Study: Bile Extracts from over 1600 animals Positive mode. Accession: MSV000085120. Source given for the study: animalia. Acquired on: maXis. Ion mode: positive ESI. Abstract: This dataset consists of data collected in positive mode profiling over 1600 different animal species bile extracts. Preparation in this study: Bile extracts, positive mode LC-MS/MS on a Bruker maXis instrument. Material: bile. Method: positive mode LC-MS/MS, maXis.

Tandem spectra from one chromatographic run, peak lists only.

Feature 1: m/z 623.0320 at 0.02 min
393.968|0.216
413.977|0.145
415.974|0.137
455.988|0.228
475.990|0.196
477.987|0.328
540.005|0.987
541.011|0.142
558.017|0.318
623.034|1.000

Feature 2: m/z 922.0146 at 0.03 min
453.076|0.040
789.990|0.045
922.013|1.000

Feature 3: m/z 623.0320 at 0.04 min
393.970|0.223
413.976|0.186
415.974|0.153
455.989|0.215
475.994|0.236
477.986|0.397
540.007|1.000
541.013|0.143
558.016|0.357
623.032|0.968

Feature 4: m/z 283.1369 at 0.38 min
96.063|0.047
109.075|0.144
126.094|0.041
135.032|0.057
152.056|1.000
153.042|0.107
153.062|0.139
170.066|0.041
180.115|0.062
241.134|0.051

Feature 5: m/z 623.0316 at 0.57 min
351.961|0.124
393.967|0.224
413.977|0.137
415.970|0.132
455.988|0.174
475.990|0.218
477.988|0.406
540.003|1.000
558.017|0.275
623.032|0.930

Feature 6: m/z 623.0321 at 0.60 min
393.971|0.242
413.979|0.149
415.976|0.145
455.989|0.167
475.989|0.269
477.988|0.391
540.006|1.000
541.008|0.125
558.017|0.320
623.033|0.981

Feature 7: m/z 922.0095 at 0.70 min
304.032|0.055
332.075|0.048
394.091|0.050
462.963|0.053
613.939|0.046
686.653|0.050
922.012|1.000

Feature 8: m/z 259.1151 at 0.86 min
100.043|0.062
103.054|0.075
107.080|0.108
120.053|0.065
121.063|1.000
122.066|0.123
161.076|0.074
201.019|0.136
218.047|0.106
259.114|0.106

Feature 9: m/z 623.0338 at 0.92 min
393.970|0.260
413.975|0.144
415.971|0.182
455.986|0.220
475.990|0.278
477.989|0.463
540.006|1.000
541.010|0.146
558.016|0.373
623.032|0.956

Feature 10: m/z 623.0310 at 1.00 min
331.953|0.109
393.969|0.223
413.978|0.170
415.973|0.138
455.989|0.222
475.993|0.305
477.989|0.413
540.004|1.000
558.016|0.352
623.034|0.880

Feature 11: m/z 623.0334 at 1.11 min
393.968|0.268
413.977|0.188
415.973|0.147
455.991|0.230
475.996|0.225
477.989|0.414
540.007|1.000
541.012|0.134
558.016|0.364
623.033|0.961

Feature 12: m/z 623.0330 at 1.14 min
393.970|0.205
413.979|0.161
415.973|0.143
455.987|0.144
475.995|0.212
477.988|0.385
540.006|1.000
541.007|0.116
558.017|0.267
623.031|0.936

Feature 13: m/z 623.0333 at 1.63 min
393.968|0.292
413.975|0.135
415.974|0.170
455.988|0.186
475.995|0.223
477.990|0.409
540.007|1.000
541.011|0.138
558.021|0.374
623.031|0.895

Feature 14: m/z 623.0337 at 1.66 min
331.950|0.133
393.968|0.253
413.975|0.174
415.971|0.144
455.987|0.225
475.990|0.276
477.988|0.389
540.005|1.000
558.018|0.340
623.031|0.892

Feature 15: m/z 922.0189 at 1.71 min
302.059|0.041
472.045|0.046
790.029|0.051
922.016|1.000

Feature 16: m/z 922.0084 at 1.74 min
160.982|0.036
559.635|0.036
717.638|0.051
789.955|0.066
789.993|0.063
922.016|1.000

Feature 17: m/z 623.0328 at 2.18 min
393.971|0.228
413.977|0.128
415.971|0.166
455.989|0.201
475.992|0.234
477.989|0.422
540.004|1.000
541.013|0.134
558.016|0.334
623.033|0.859

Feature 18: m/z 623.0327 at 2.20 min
331.952|0.134
393.970|0.248
413.977|0.167
415.971|0.154
455.987|0.186
475.991|0.227
477.988|0.378
540.006|1.000
558.017|0.343
623.031|0.906

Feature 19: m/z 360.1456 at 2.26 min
126.016|0.258
145.102|0.290
147.080|0.341
157.100|1.000
163.075|0.242
171.117|0.848
175.110|0.385
189.126|0.518
199.111|0.605
217.121|0.613

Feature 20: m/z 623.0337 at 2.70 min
393.971|0.281
413.980|0.173
415.970|0.174
455.986|0.266
475.991|0.252
477.990|0.377
540.006|1.000
541.005|0.115
558.018|0.307
623.031|0.871

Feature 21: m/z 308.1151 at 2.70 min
109.065|0.098
109.100|0.075
119.083|0.119
120.092|0.082
123.078|0.118
126.021|0.190
137.094|1.000
138.100|0.101
165.094|0.259
166.090|0.105

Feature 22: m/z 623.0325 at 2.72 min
331.950|0.132
393.971|0.250
415.969|0.142
455.988|0.241
475.994|0.280
477.990|0.410
540.007|1.000
541.003|0.134
558.018|0.350
623.033|0.892

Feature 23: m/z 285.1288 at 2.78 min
105.073|0.068
114.996|0.065
119.086|0.109
128.040|0.067
149.101|0.123
161.091|0.081
167.066|0.072
187.103|0.065
265.127|0.072
285.127|1.000

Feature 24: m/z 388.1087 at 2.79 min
95.083|0.129
123.120|0.186
126.021|1.000
149.021|0.121
165.127|0.262
185.128|0.107
189.091|0.152
263.090|0.318
308.156|0.156
327.075|0.115

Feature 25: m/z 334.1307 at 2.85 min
107.085|0.150
121.096|0.115
135.087|0.069
135.115|0.641
136.120|0.080
145.098|0.169
163.112|1.000
164.115|0.142
191.104|0.495
192.108|0.079

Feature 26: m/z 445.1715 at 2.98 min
126.021|0.459
166.158|0.124
212.162|0.131
231.157|0.102
238.170|0.118
256.194|0.140
274.148|0.180
302.142|1.000
303.138|0.139
320.155|0.188

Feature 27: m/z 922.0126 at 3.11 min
173.136|0.049
233.113|0.058
344.097|0.050
418.155|0.050
430.258|0.048
432.138|0.048
450.210|0.068
532.207|0.067
788.339|0.067
922.022|1.000

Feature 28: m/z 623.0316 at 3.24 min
331.951|0.137
393.969|0.245
413.976|0.178
415.971|0.143
455.983|0.212
475.994|0.229
477.990|0.347
540.006|1.000
558.015|0.290
623.033|0.894

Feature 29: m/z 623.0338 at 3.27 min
331.953|0.142
393.970|0.264
413.976|0.151
415.971|0.169
455.990|0.234
475.991|0.280
477.989|0.462
540.004|1.000
558.021|0.339
623.033|0.918

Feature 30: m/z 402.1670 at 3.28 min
175.087|0.650
176.084|0.164
216.137|0.139
217.127|0.396
231.148|1.000
232.141|0.321
234.138|0.240
259.145|0.595
278.176|0.133
359.157|0.149

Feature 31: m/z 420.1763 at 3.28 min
175.084|0.464
175.108|0.253
189.129|0.387
216.140|0.211
217.127|0.501
231.148|1.000
232.133|0.156
234.146|0.319
259.141|0.898
342.138|0.268

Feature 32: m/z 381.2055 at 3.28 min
126.021|0.069
176.113|0.068
238.181|1.000
239.184|0.103
241.101|0.087
256.192|0.972
257.185|0.117
274.150|0.087
302.102|0.087
302.144|0.077

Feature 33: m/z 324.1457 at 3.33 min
95.084|0.056
107.083|0.090
108.010|0.065
109.097|0.076
111.115|0.051
126.020|1.000
135.114|0.167
153.125|0.249
278.138|0.248
279.141|0.047

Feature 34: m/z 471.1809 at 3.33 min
119.085|0.210
126.020|1.000
137.094|0.257
175.148|0.481
185.130|0.436
193.156|0.191
203.141|0.651
221.151|0.868
328.156|0.315
346.163|0.328

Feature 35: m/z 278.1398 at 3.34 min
95.088|0.107
107.084|0.107
108.008|0.168
117.071|0.056
126.020|1.000
135.107|0.056
153.124|0.099
163.085|0.061
179.086|0.070
278.139|0.083

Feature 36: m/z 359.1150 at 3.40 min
131.086|0.071
135.078|0.092
147.076|0.070
165.090|1.000
166.095|0.106
232.061|0.065
245.047|0.631
314.143|0.080
334.121|0.084
342.110|0.074

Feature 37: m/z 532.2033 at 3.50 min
159.118|0.421
171.116|0.262
173.131|0.240
199.146|0.232
253.196|1.000
254.199|0.294
281.224|0.499
309.220|0.283
351.166|0.175
434.231|0.395

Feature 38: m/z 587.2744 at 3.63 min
435.275|0.093
471.294|0.079
507.326|0.173
508.334|0.083
515.231|0.091
533.244|0.085
551.247|0.152
569.259|0.163
570.258|0.086
587.275|1.000

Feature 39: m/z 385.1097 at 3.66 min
136.922|0.321
154.930|0.200
172.941|0.273
190.952|1.000
195.955|0.212
208.968|0.427
213.968|0.747
250.937|0.137
344.075|0.117
364.111|0.363

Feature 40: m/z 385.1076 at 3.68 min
136.920|0.120
154.914|0.060
172.941|0.259
190.952|1.000
195.954|0.086
208.963|0.509
213.968|0.444
231.981|0.066
250.937|0.070
364.112|0.082

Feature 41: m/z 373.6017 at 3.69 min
136.919|0.223
172.937|0.155
177.948|0.126
190.952|1.000
195.959|0.153
197.994|0.187
208.964|0.491
213.965|0.544
231.976|0.124
286.133|0.129

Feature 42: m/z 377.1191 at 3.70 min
154.929|0.163
172.943|0.169
177.948|0.092
190.953|1.000
195.956|0.128
197.990|0.196
208.965|0.328
213.967|0.376
232.974|0.094
286.128|0.096

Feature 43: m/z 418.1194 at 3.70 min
154.929|0.255
172.940|0.233
190.954|1.000
199.987|0.182
208.962|0.354
213.970|0.268
232.975|0.384
376.102|0.277
394.109|0.449
395.105|0.182

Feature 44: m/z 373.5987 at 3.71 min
136.917|0.165
154.936|0.168
172.941|0.229
190.952|1.000
208.962|0.257
213.970|0.363
250.942|0.128
263.111|0.154
327.077|0.164
328.075|0.125

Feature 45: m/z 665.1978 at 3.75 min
531.212|0.316
533.228|0.138
549.220|0.545
550.215|0.187
567.230|1.000
568.237|0.244
569.239|0.159
585.240|0.785
586.248|0.254
622.022|0.374

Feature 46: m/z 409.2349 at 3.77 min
126.020|0.082
194.189|0.089
238.213|0.049
240.195|0.043
266.209|0.926
267.212|0.164
284.220|1.000
285.224|0.154
302.176|0.039
330.168|0.111

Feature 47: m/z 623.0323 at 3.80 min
393.970|0.205
413.975|0.147
415.972|0.134
455.987|0.202
475.993|0.221
477.988|0.371
540.007|1.000
541.008|0.115
558.016|0.335
623.031|0.990

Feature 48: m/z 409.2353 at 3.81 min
107.083|0.321
126.020|1.000
161.133|0.172
179.179|0.184
203.176|0.264
205.152|0.186
221.190|0.210
250.112|0.199
266.214|0.376
284.221|0.436

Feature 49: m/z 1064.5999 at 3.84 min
337.249|0.113
433.328|0.076
462.265|1.000
463.267|0.300
464.264|0.073
480.276|0.534
481.280|0.147
498.287|0.436
499.290|0.132
516.298|0.210

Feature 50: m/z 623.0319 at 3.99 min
393.971|0.228
413.975|0.151
415.969|0.153
455.987|0.180
475.989|0.205
477.988|0.427
540.005|0.958
541.008|0.116
558.016|0.292
623.031|1.000

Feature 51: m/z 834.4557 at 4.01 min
415.319|0.918
416.322|0.247
433.330|1.000
434.333|0.299
451.340|0.211
469.350|0.328
473.324|0.423
491.333|0.601
492.338|0.179
571.294|0.253

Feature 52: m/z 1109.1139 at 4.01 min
415.318|0.498
433.329|1.000
469.351|0.454
513.287|0.339
566.333|0.430
571.290|0.343
937.702|0.401
1017.656|0.651
1018.666|0.377
1039.639|0.474

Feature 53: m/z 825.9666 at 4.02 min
397.309|0.108
415.318|0.965
416.322|0.295
433.329|1.000
434.332|0.296
451.340|0.169
469.350|0.139
495.277|0.126
513.287|0.198
531.297|0.089

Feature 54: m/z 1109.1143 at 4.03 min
415.318|0.675
433.329|1.000
469.352|0.537
513.286|0.363
566.335|0.407
571.295|0.384
937.703|0.480
1017.660|0.760
1018.663|0.446
1039.642|0.416

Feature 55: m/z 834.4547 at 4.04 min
415.319|1.000
416.323|0.276
433.329|0.951
434.333|0.261
451.332|0.177
469.349|0.317
473.322|0.391
491.333|0.566
513.291|0.253
571.290|0.282

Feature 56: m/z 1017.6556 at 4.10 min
159.106|0.097
379.304|0.071
397.306|0.143
415.318|1.000
416.319|0.320
433.331|0.736
434.335|0.299
451.342|0.133
469.349|0.234
470.341|0.085

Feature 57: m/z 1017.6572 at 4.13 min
397.308|0.173
415.319|1.000
416.322|0.343
417.321|0.084
433.325|0.786
434.336|0.297
451.347|0.250
469.352|0.156
495.276|0.077
513.282|0.089

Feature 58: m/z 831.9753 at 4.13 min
415.319|0.984
416.322|0.307
433.330|1.000
434.333|0.236
451.339|0.235
469.352|0.351
473.319|0.330
491.333|0.485
513.288|0.196
571.293|0.199

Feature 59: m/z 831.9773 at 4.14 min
415.319|0.971
416.321|0.239
433.330|1.000
434.332|0.224
451.339|0.250
469.352|0.349
473.323|0.322
491.333|0.516
513.286|0.212
571.288|0.201

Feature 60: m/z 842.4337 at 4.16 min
397.311|0.108
415.319|1.000
416.324|0.288
433.331|0.637
434.334|0.193
451.336|0.126
473.324|0.133
486.383|0.130
491.337|0.180
571.278|0.116
